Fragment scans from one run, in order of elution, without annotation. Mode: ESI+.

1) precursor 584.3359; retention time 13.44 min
ProductMz: 116.051, 150.126, 151.127, 158.967, 160.136, 238.127, 282.281, 283.281, 284.289, 299.222, 300.288, 301.174, 337.301, 342.268, 400.900, 442.315, 446.893, 455.191, 516.417, 538.520, 539.516, 540.525, 581.464, 581.581, 582.394, 582.490, 582.611, 584.336
Abundance: 8, 45, 9, 8, 11, 9, 87, 28, 20, 9, 57, 9, 10, 16, 9, 9, 9, 15, 9, 36, 13, 11, 12, 12, 12, 10, 10, 100

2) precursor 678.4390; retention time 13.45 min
ProductMz: 150.127, 151.129, 171.972, 184.065, 185.047, 200.954, 226.891, 240.189, 242.939, 248.831, 256.266, 256.913, 327.224, 337.162, 404.911, 447.832, 463.305, 472.104, 481.499, 489.318, 490.323, 540.887, 544.546, 609.316, 630.439, 637.393, 663.456, 678.435
Abundance: 69, 14, 14, 12, 13, 28, 12, 13, 12, 16, 17, 13, 12, 12, 37, 14, 47, 15, 14, 28, 22, 12, 12, 18, 12, 14, 21, 100

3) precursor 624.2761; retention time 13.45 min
ProductMz: 123.117, 129.994, 150.129, 158.963, 196.950, 216.920, 226.981, 254.993, 289.938, 290.929, 329.973, 351.961, 353.953, 393.973, 414.024, 414.996, 415.972, 429.984, 475.991, 477.993, 494.004, 540.004, 558.012, 560.506, 621.514, 622.030, 622.519, 622.646
Abundance: 5, 5, 8, 7, 5, 7, 5, 5, 9, 9, 8, 5, 6, 9, 5, 5, 7, 7, 15, 11, 5, 18, 9, 8, 6, 100, 8, 5

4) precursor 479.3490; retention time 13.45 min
ProductMz: 155.030, 174.114, 198.108, 199.899, 240.272, 245.992, 310.315, 313.221, 319.206, 325.211, 350.916, 375.270, 378.338, 391.306, 392.307, 419.313, 433.358, 437.345, 439.132, 439.288, 440.191, 441.315, 457.307, 459.335, 476.533, 477.332, 477.407, 479.347
Abundance: 12, 10, 13, 9, 9, 10, 10, 10, 14, 14, 10, 9, 10, 13, 10, 13, 13, 10, 22, 15, 10, 10, 10, 11, 11, 50, 21, 100

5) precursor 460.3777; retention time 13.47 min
ProductMz: 130.987, 137.037, 150.133, 195.061, 226.954, 245.115, 254.174, 277.214, 290.892, 306.886, 343.315, 364.363, 393.289, 398.349, 399.801, 415.304, 417.229, 417.274, 417.310, 433.221, 437.336, 443.316, 457.316, 457.458, 458.334, 458.370, 458.461, 460.377
Abundance: 12, 9, 13, 12, 12, 10, 10, 10, 13, 9, 10, 14, 9, 9, 11, 10, 13, 10, 11, 11, 11, 10, 11, 12, 13, 23, 11, 100

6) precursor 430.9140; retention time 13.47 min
ProductMz: 91.053, 122.096, 128.137, 129.144, 135.116, 139.130, 150.128, 158.966, 217.118, 225.009, 226.142, 226.950, 229.069, 231.213, 294.941, 386.280, 386.992, 387.203, 389.358, 393.321, 428.282, 428.339, 428.425, 428.722, 429.122, 429.278, 429.339, 429.374
Abundance: 8, 11, 9, 8, 8, 7, 10, 10, 9, 9, 6, 100, 7, 7, 9, 7, 9, 7, 7, 9, 11, 8, 7, 9, 6, 7, 7, 22

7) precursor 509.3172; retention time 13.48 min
ProductMz: 256.264, 256.305, 263.129, 283.260, 284.296, 302.983, 310.340, 334.023, 381.320, 421.357, 426.463, 427.338, 437.298, 441.295, 442.292, 462.223, 466.520, 467.339, 467.419, 506.355, 506.576, 507.228, 507.268, 507.338, 507.379, 507.470, 507.485, 509.313
Abundance: 11, 11, 5, 10, 7, 5, 5, 5, 6, 5, 5, 5, 5, 8, 6, 5, 5, 8, 5, 7, 6, 8, 6, 9, 9, 7, 9, 100

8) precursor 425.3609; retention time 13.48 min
ProductMz: 121.102, 145.104, 147.117, 158.960, 165.167, 181.990, 186.094, 197.914, 206.886, 233.938, 311.235, 318.005, 342.891, 357.975, 363.175, 365.309, 381.312, 381.390, 386.346, 389.305, 404.078, 407.373, 419.243, 423.275, 423.306, 423.330, 423.377, 425.359
Abundance: 3, 4, 4, 5, 3, 3, 3, 4, 3, 4, 4, 4, 3, 3, 4, 3, 4, 2, 3, 4, 4, 3, 3, 3, 4, 3, 3, 100

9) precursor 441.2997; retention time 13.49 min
ProductMz: 135.117, 142.084, 151.134, 173.031, 181.092, 187.154, 189.076, 203.136, 218.925, 243.166, 245.184, 256.183, 257.194, 315.146, 337.259, 343.167, 375.340, 398.298, 398.433, 399.315, 401.015, 403.294, 421.350, 438.351, 439.286, 439.362, 439.429, 441.297
Abundance: 6, 5, 8, 5, 6, 5, 6, 5, 5, 7, 5, 7, 5, 6, 5, 5, 6, 5, 5, 5, 5, 6, 12, 6, 6, 13, 6, 100

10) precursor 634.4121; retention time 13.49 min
ProductMz: 150.127, 151.135, 158.961, 226.952, 227.965, 311.185, 362.925, 415.937, 416.871, 419.275, 420.279, 421.277, 430.907, 445.291, 446.297, 513.401, 551.445, 590.264, 597.449, 614.495, 630.219, 631.438, 631.472, 631.534, 631.604, 632.433, 632.601, 634.411
Abundance: 83, 9, 10, 11, 7, 8, 19, 9, 7, 36, 14, 7, 13, 18, 11, 10, 8, 8, 17, 9, 9, 7, 10, 8, 10, 8, 15, 100

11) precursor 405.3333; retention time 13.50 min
ProductMz: 123.119, 135.001, 150.087, 152.015, 184.074, 200.951, 239.160, 239.182, 246.135, 264.273, 266.969, 269.015, 270.976, 271.987, 294.890, 308.135, 320.298, 323.283, 323.329, 325.279, 338.955, 351.300, 362.339, 363.342, 387.309, 403.304, 403.320, 405.333
Abundance: 19, 8, 9, 8, 9, 17, 7, 9, 7, 7, 8, 10, 25, 9, 7, 7, 8, 10, 9, 8, 7, 8, 8, 8, 7, 8, 10, 100

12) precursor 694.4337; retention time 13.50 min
ProductMz: 91.051, 123.117, 150.125, 163.152, 172.118, 176.959, 200.951, 216.927, 218.928, 226.960, 233.188, 243.939, 252.881, 310.277, 336.235, 368.069, 399.259, 407.807, 410.960, 424.138, 425.141, 426.137, 430.918, 465.352, 560.503, 691.781, 692.454, 694.434
Abundance: 10, 11, 16, 9, 28, 9, 15, 9, 10, 12, 11, 11, 10, 11, 11, 11, 10, 11, 12, 100, 23, 17, 10, 11, 20, 11, 14, 69

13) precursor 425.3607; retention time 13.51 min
ProductMz: 111.084, 116.056, 117.054, 135.004, 142.994, 149.135, 158.962, 163.147, 172.114, 174.140, 205.198, 216.921, 226.945, 236.060, 243.302, 267.206, 273.222, 288.040, 289.031, 296.334, 343.219, 382.161, 386.334, 387.313, 405.339, 423.334, 423.443, 425.360
Abundance: 16, 20, 17, 15, 14, 15, 29, 22, 36, 16, 15, 16, 14, 16, 21, 16, 17, 14, 26, 21, 14, 24, 14, 14, 14, 30, 15, 100

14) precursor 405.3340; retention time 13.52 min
ProductMz: 129.989, 135.003, 141.999, 147.115, 149.017, 152.016, 169.103, 169.976, 184.071, 184.887, 197.979, 200.951, 208.108, 214.944, 216.918, 231.207, 239.163, 283.244, 355.336, 362.340, 362.932, 367.332, 379.915, 380.310, 403.289, 403.353, 403.381, 405.333
Abundance: 19, 17, 16, 13, 17, 13, 14, 15, 15, 13, 12, 12, 11, 15, 13, 14, 12, 14, 13, 28, 15, 25, 12, 12, 15, 12, 15, 100

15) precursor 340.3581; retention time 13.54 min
ProductMz: 108.080, 115.056, 121.100, 132.985, 135.000, 150.131, 184.076, 184.179, 184.885, 191.175, 207.009, 226.220, 240.238, 248.141, 253.923, 268.307, 270.315, 284.303, 285.301, 298.304, 301.150, 321.312, 323.168, 338.341, 340.355
Abundance: 6, 7, 6, 5, 6, 6, 8, 5, 6, 5, 6, 5, 8, 4, 7, 5, 6, 6, 7, 3, 5, 6, 3, 12, 100

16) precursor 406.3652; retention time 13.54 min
ProductMz: 135.002, 137.135, 152.016, 184.075, 184.890, 185.882, 186.080, 196.916, 203.111, 226.941, 239.163, 268.956, 269.002, 270.975, 319.216, 337.173, 345.316, 346.327, 349.192, 352.117, 360.275, 365.347, 389.171, 403.330, 404.218, 404.318, 404.350, 406.364
Abundance: 7, 11, 6, 7, 6, 4, 6, 6, 5, 7, 8, 7, 6, 6, 6, 9, 5, 10, 9, 6, 6, 7, 6, 5, 7, 5, 9, 100

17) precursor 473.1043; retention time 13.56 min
ProductMz: 116.053, 128.144, 172.116, 173.119, 174.112, 268.023, 286.032, 471.104, 473.102
Abundance: 20, 4, 51, 5, 9, 5, 5, 92, 100

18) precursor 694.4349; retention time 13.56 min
ProductMz: 136.109, 143.085, 158.962, 173.083, 184.079, 200.957, 216.921, 226.952, 238.253, 243.942, 261.132, 268.852, 354.905, 359.267, 396.147, 398.151, 424.138, 425.139, 426.133, 463.302, 488.862, 560.517, 662.353, 691.493, 691.537, 691.788, 692.452, 694.430
Abundance: 10, 8, 12, 12, 9, 12, 12, 10, 11, 10, 8, 8, 9, 9, 13, 12, 100, 29, 21, 9, 9, 13, 9, 9, 11, 12, 20, 82

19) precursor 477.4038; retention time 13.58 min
ProductMz: 123.121, 134.998, 158.972, 162.139, 173.118, 174.117, 196.132, 209.117, 226.951, 234.036, 256.271, 260.148, 270.977, 293.228, 318.009, 387.901, 433.316, 434.265, 439.126, 441.297, 449.341, 474.095, 474.405, 475.095, 475.272, 475.324, 475.387, 477.402
Abundance: 5, 9, 8, 5, 6, 7, 5, 8, 6, 6, 6, 5, 7, 6, 6, 6, 6, 5, 10, 8, 5, 5, 9, 17, 5, 12, 18, 100

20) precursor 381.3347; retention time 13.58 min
ProductMz: 107.966, 142.122, 158.960, 175.034, 175.958, 216.921, 226.948, 243.942, 252.264, 254.146, 260.858, 266.189, 296.327, 303.999, 337.850, 339.337, 342.279, 345.287, 366.368, 377.850, 379.186, 379.306, 381.332
Abundance: 11, 15, 13, 12, 13, 8, 14, 9, 12, 12, 7, 10, 9, 6, 14, 9, 9, 8, 5, 6, 7, 10, 100

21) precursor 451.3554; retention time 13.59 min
ProductMz: 95.088, 158.965, 174.148, 201.201, 207.030, 210.980, 226.954, 229.024, 234.036, 245.087, 253.169, 269.871, 281.268, 285.026, 313.169, 320.003, 320.851, 368.105, 403.218, 407.353, 410.169, 412.102, 412.979, 413.261, 414.149, 448.378, 449.340, 451.352
Abundance: 12, 11, 14, 11, 8, 11, 21, 12, 10, 12, 14, 9, 9, 13, 8, 12, 12, 9, 8, 8, 9, 9, 11, 10, 12, 18, 59, 100

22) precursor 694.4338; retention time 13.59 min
ProductMz: 149.137, 150.129, 158.973, 173.083, 217.107, 218.972, 226.950, 229.160, 271.895, 281.131, 314.314, 327.966, 366.104, 396.149, 398.138, 400.433, 420.886, 424.140, 425.146, 426.144, 430.910, 542.147, 561.508, 690.776, 692.443, 692.613, 692.799, 694.432
Abundance: 13, 15, 9, 8, 9, 8, 17, 8, 7, 8, 8, 8, 8, 9, 7, 8, 11, 100, 35, 10, 8, 8, 7, 11, 13, 9, 10, 38

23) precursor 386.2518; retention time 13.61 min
ProductMz: 134.999, 202.887, 216.186, 233.236, 236.903, 245.090, 259.132, 296.139, 304.175, 305.175, 306.172, 326.256, 340.364, 341.198, 366.349, 368.332, 383.395, 384.291, 386.250
Abundance: 11, 8, 8, 13, 10, 9, 8, 8, 100, 27, 12, 6, 5, 13, 11, 8, 10, 9, 72

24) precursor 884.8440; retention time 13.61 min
ProductMz: 136.114, 203.179, 217.107, 226.955, 243.942, 305.183, 439.883, 441.287, 441.323, 442.304, 455.219, 463.356, 464.353, 465.308, 465.352, 466.439, 466.532, 467.535, 468.548, 494.569, 536.781, 611.829, 644.958, 666.905, 819.975, 821.857, 882.636
Abundance: 4, 5, 5, 17, 7, 6, 4, 11, 5, 7, 4, 28, 18, 7, 9, 5, 100, 46, 7, 5, 5, 5, 4, 5, 4, 4, 4

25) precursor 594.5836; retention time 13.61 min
ProductMz: 150.129, 172.113, 173.078, 218.913, 261.127, 268.963, 274.260, 280.188, 285.025, 300.290, 310.311, 311.321, 312.310, 316.155, 328.322, 329.323, 352.891, 362.947, 423.111, 441.353, 442.296, 456.846, 555.463, 591.413, 591.522, 591.571, 592.463, 592.585
Abundance: 31, 11, 100, 12, 10, 12, 13, 12, 12, 12, 81, 17, 15, 11, 26, 23, 11, 12, 10, 12, 11, 10, 10, 10, 10, 14, 11, 15

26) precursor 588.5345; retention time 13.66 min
ProductMz: 122.096, 150.127, 167.998, 173.077, 174.081, 174.111, 264.138, 282.284, 286.290, 302.003, 306.161, 311.322, 341.260, 352.883, 352.913, 383.293, 384.287, 420.365, 456.444, 464.309, 481.363, 546.502, 585.491, 586.028, 586.478, 586.498, 586.517, 588.533
Abundance: 7, 47, 7, 100, 8, 9, 9, 11, 7, 8, 7, 8, 8, 7, 7, 7, 9, 7, 7, 9, 7, 7, 9, 7, 11, 10, 9, 67

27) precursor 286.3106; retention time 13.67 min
ProductMz: 133.107, 216.933, 217.103, 217.884, 229.157, 239.149, 257.242, 268.301, 269.129, 284.132, 284.203, 284.293, 286.311
Abundance: 5, 8, 8, 6, 8, 16, 5, 5, 5, 7, 8, 12, 100

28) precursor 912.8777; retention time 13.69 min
ProductMz: 151.127, 200.955, 226.949, 243.938, 270.974, 273.881, 311.913, 318.005, 336.925, 441.304, 460.287, 490.859, 493.326, 493.358, 494.564, 495.568, 496.578, 497.379, 519.262, 562.496, 589.534, 608.872, 707.045, 748.554, 766.608, 840.533, 884.654, 910.783
Abundance: 8, 8, 8, 9, 8, 10, 9, 12, 10, 8, 9, 11, 11, 13, 100, 50, 7, 14, 9, 8, 8, 9, 10, 9, 10, 8, 8, 8

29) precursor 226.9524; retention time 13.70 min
ProductMz: 88.040, 114.956, 122.028, 124.072, 135.096, 143.962, 145.087, 158.967, 167.139, 172.085, 183.087, 184.203, 185.099, 212.123, 225.143, 225.203
Abundance: 91, 51, 43, 52, 44, 100, 43, 52, 68, 60, 83, 79, 66, 48, 69, 61

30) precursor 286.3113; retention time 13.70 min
ProductMz: 117.967, 134.041, 216.927, 217.931, 226.948, 228.898, 240.155, 243.132, 269.302, 284.299, 284.334, 286.312
Abundance: 6, 3, 4, 5, 4, 6, 4, 5, 4, 11, 4, 100

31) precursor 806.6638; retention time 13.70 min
ProductMz: 124.996, 150.128, 173.081, 184.073, 216.928, 217.109, 226.954, 237.179, 255.938, 261.135, 270.974, 308.327, 315.153, 328.258, 388.349, 389.353, 417.062, 439.344, 441.297, 442.302, 443.297, 464.884, 473.095, 523.552, 686.521, 770.852, 802.678, 803.598
Abundance: 6, 6, 5, 18, 5, 6, 13, 5, 5, 5, 5, 5, 5, 5, 8, 5, 9, 5, 100, 26, 9, 7, 5, 5, 5, 5, 6, 6

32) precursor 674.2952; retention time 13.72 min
ProductMz: 130.064, 150.129, 156.140, 172.117, 173.123, 184.073, 184.888, 197.134, 200.951, 212.097, 213.241, 216.918, 239.131, 250.128, 264.051, 282.095, 283.093, 284.107, 314.069, 316.068, 346.039, 427.351, 468.957, 470.126, 560.050, 671.433, 672.472, 674.294
Abundance: 10, 15, 14, 16, 17, 17, 12, 11, 11, 10, 11, 10, 12, 16, 14, 44, 11, 12, 78, 12, 12, 11, 10, 10, 11, 15, 10, 100

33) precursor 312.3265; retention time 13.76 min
ProductMz: 155.042, 158.962, 160.966, 175.954, 184.893, 226.944, 241.091, 243.939, 245.116, 283.127, 295.136, 297.020, 310.161, 310.307, 312.327
Abundance: 5, 7, 6, 6, 5, 6, 5, 10, 4, 4, 7, 6, 8, 5, 100

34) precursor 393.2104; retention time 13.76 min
ProductMz: 90.981, 133.100, 149.023, 150.126, 158.962, 169.984, 197.979, 199.129, 216.921, 222.975, 226.948, 270.034, 277.917, 295.834, 322.954, 348.163, 349.162, 349.322, 350.204, 353.014, 378.210, 391.161, 391.199, 391.340, 393.209
Abundance: 17, 12, 10, 11, 14, 13, 11, 10, 8, 10, 32, 12, 8, 6, 8, 9, 7, 10, 8, 5, 9, 9, 11, 13, 100

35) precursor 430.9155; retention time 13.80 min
ProductMz: 90.981, 121.100, 158.965, 167.990, 183.114, 226.952, 227.968, 238.048, 244.213, 294.887, 294.949, 296.108, 320.876, 325.208, 355.146, 361.130, 362.927, 371.115, 374.338, 385.354, 390.968, 416.380, 427.294, 428.320, 428.434, 429.271, 429.321, 429.382
Abundance: 11, 10, 30, 11, 10, 100, 14, 6, 9, 6, 8, 10, 11, 7, 8, 11, 7, 9, 11, 7, 11, 9, 7, 8, 17, 8, 10, 10

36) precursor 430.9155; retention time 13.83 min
ProductMz: 119.083, 158.965, 188.934, 192.142, 201.071, 206.097, 210.945, 218.928, 224.148, 225.153, 226.952, 227.956, 228.961, 252.885, 267.202, 286.166, 292.929, 362.364, 362.936, 363.312, 387.259, 388.368, 390.363, 391.260, 393.302, 413.122, 416.323, 429.319
Abundance: 10, 20, 14, 13, 10, 12, 10, 9, 13, 14, 100, 9, 15, 8, 12, 8, 15, 16, 10, 9, 12, 10, 8, 7, 13, 9, 8, 33

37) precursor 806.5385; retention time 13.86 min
ProductMz: 121.100, 128.952, 136.106, 146.982, 150.137, 172.121, 173.073, 184.079, 217.110, 240.199, 243.942, 261.122, 310.074, 317.211, 326.893, 362.921, 408.245, 481.364, 602.547, 616.407, 652.913, 738.547, 738.666, 739.549, 740.551, 760.534, 802.867, 804.559
Abundance: 9, 10, 9, 9, 9, 9, 11, 14, 16, 9, 11, 10, 9, 10, 10, 12, 9, 10, 9, 10, 11, 97, 11, 100, 14, 10, 13, 10

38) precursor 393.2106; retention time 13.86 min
ProductMz: 112.112, 149.023, 150.123, 157.156, 158.963, 165.018, 167.996, 226.953, 242.980, 257.932, 271.236, 278.286, 298.088, 340.210, 369.981, 390.294, 390.366, 391.197, 391.289, 391.364, 393.210
Abundance: 12, 15, 7, 5, 19, 11, 16, 12, 8, 8, 10, 7, 10, 9, 6, 13, 10, 8, 5, 8, 100

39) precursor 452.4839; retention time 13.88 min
ProductMz: 123.121, 130.128, 175.111, 212.231, 216.915, 227.950, 228.229, 229.238, 230.185, 256.258, 257.271, 261.125, 270.265, 284.287, 298.318, 318.016, 351.308, 383.021, 384.069, 388.340, 393.230, 407.325, 414.255, 432.935, 449.353, 450.280, 450.419, 452.480
Abundance: 5, 5, 5, 5, 5, 5, 7, 5, 5, 10, 5, 5, 6, 5, 5, 5, 4, 5, 5, 5, 5, 5, 4, 5, 4, 6, 7, 100

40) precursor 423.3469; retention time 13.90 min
ProductMz: 123.114, 134.999, 159.114, 183.111, 190.897, 191.142, 195.194, 201.181, 207.181, 216.920, 217.112, 226.953, 243.212, 267.213, 273.225, 288.946, 302.149, 322.262, 356.350, 366.378, 382.149, 383.293, 384.088, 405.352, 406.357, 421.224, 421.354, 423.342
Abundance: 10, 9, 11, 9, 8, 12, 9, 13, 10, 25, 10, 21, 11, 9, 10, 10, 11, 9, 11, 12, 11, 9, 9, 27, 11, 9, 17, 100

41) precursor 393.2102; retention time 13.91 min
ProductMz: 129.987, 134.053, 134.096, 161.100, 172.116, 173.083, 226.959, 227.956, 266.170, 288.321, 289.227, 309.972, 322.071, 322.253, 323.257, 324.261, 326.882, 355.243, 368.122, 389.942, 390.956, 391.027, 391.192, 391.220, 391.291, 391.389, 391.692, 393.208
Abundance: 8, 11, 62, 8, 9, 8, 10, 10, 7, 10, 11, 11, 11, 25, 23, 10, 11, 8, 8, 7, 11, 11, 8, 13, 8, 16, 12, 100

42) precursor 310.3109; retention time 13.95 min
ProductMz: 112.072, 152.112, 158.960, 166.879, 175.949, 184.885, 226.952, 240.238, 243.939, 272.161, 287.021, 308.157, 308.226, 308.293, 310.313
Abundance: 12, 16, 11, 10, 11, 8, 13, 17, 12, 13, 12, 14, 7, 100, 46

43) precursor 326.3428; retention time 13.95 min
ProductMz: 112.114, 158.957, 217.100, 218.919, 256.262, 257.076, 261.127, 261.212, 270.288, 279.099, 279.156, 283.127, 283.174, 284.287, 284.310, 286.310, 309.135, 324.282, 324.316, 326.341
Abundance: 6, 6, 3, 6, 4, 5, 6, 4, 8, 4, 6, 5, 7, 5, 6, 10, 5, 5, 12, 100

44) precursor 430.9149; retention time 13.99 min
ProductMz: 107.964, 131.085, 135.006, 150.126, 156.137, 158.964, 184.982, 226.951, 226.990, 228.958, 277.105, 289.136, 294.938, 323.340, 342.313, 361.221, 362.936, 372.192, 385.377, 390.968, 402.260, 426.886, 428.329, 428.392, 428.421, 428.734, 429.274, 429.317
Abundance: 14, 8, 15, 22, 11, 45, 8, 100, 10, 10, 10, 12, 12, 9, 8, 10, 12, 7, 8, 8, 14, 7, 12, 7, 9, 7, 8, 25

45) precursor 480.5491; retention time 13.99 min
ProductMz: 99.114, 116.051, 167.992, 172.116, 174.082, 212.241, 216.933, 217.103, 226.259, 226.950, 240.232, 242.254, 244.247, 247.164, 257.264, 306.136, 310.310, 311.314, 312.292, 433.341, 439.358, 443.337, 463.349, 477.491, 478.352, 478.443, 478.529, 480.547
Abundance: 10, 10, 11, 12, 12, 10, 9, 8, 11, 16, 15, 9, 8, 9, 8, 12, 10, 21, 9, 8, 12, 10, 8, 9, 18, 18, 9, 100

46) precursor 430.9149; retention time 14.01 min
ProductMz: 116.051, 129.985, 136.114, 147.112, 150.123, 156.134, 158.962, 173.078, 198.113, 206.126, 207.118, 226.951, 260.030, 265.955, 312.303, 315.190, 344.237, 362.928, 365.123, 385.349, 414.307, 428.310, 428.343, 428.399, 429.311
Abundance: 6, 10, 9, 13, 9, 9, 25, 12, 10, 9, 10, 100, 12, 11, 6, 10, 8, 11, 9, 14, 10, 7, 9, 10, 10

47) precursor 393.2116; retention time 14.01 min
ProductMz: 76.972, 135.006, 150.128, 158.962, 173.081, 178.163, 197.968, 203.032, 226.956, 259.937, 324.003, 325.265, 350.264, 350.305, 353.127, 355.111, 355.299, 374.226, 381.134, 391.240, 391.303, 391.362, 393.210
Abundance: 5, 7, 6, 8, 6, 6, 7, 7, 11, 5, 8, 8, 7, 8, 5, 5, 5, 5, 5, 7, 6, 6, 100

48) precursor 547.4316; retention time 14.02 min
ProductMz: 116.057, 150.129, 151.972, 154.151, 226.952, 246.241, 261.127, 298.346, 326.893, 342.858, 351.214, 381.320, 393.348, 410.992, 413.259, 463.928, 487.386, 490.502, 502.475, 502.519, 503.416, 504.945, 505.352, 505.455, 508.536, 545.361, 545.478, 547.430
Abundance: 12, 32, 10, 11, 12, 14, 11, 37, 9, 11, 11, 11, 10, 11, 14, 10, 11, 12, 11, 13, 11, 12, 13, 10, 9, 17, 14, 100

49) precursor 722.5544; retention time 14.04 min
ProductMz: 123.112, 134.096, 136.114, 150.126, 151.130, 153.103, 158.965, 226.950, 341.209, 360.064, 390.335, 394.320, 430.915, 443.312, 447.906, 485.880, 487.290, 494.564, 574.846, 588.538, 685.417, 719.322, 719.498, 719.816, 720.514, 720.823, 720.962, 722.555
Abundance: 14, 14, 14, 58, 14, 15, 19, 22, 16, 13, 12, 13, 22, 18, 21, 14, 14, 13, 16, 28, 18, 13, 21, 20, 14, 18, 13, 100

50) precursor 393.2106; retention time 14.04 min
ProductMz: 135.101, 158.961, 169.074, 181.076, 221.109, 223.091, 226.952, 243.840, 255.168, 260.232, 264.089, 277.188, 291.126, 319.306, 328.208, 351.259, 355.179, 359.162, 369.162, 375.277, 375.938, 376.273, 391.213, 391.247, 393.210
Abundance: 8, 8, 9, 12, 8, 9, 20, 8, 13, 8, 8, 8, 13, 6, 10, 17, 7, 9, 8, 11, 5, 12, 11, 6, 100

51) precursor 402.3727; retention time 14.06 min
ProductMz: 119.088, 129.987, 131.085, 132.081, 133.087, 150.094, 151.093, 161.014, 179.046, 197.973, 217.104, 222.188, 226.949, 228.904, 229.187, 230.191, 255.197, 265.960, 311.293, 346.275, 362.912, 363.903, 376.076, 380.920, 390.925, 400.304, 400.350, 402.373
Abundance: 13, 9, 9, 13, 10, 24, 13, 10, 11, 12, 23, 13, 12, 10, 9, 10, 10, 13, 15, 7, 18, 9, 7, 9, 9, 24, 11, 100

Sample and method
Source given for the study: mixed oral bacterial isolates
Instrument: maXis
Material: biofilm extract
Study: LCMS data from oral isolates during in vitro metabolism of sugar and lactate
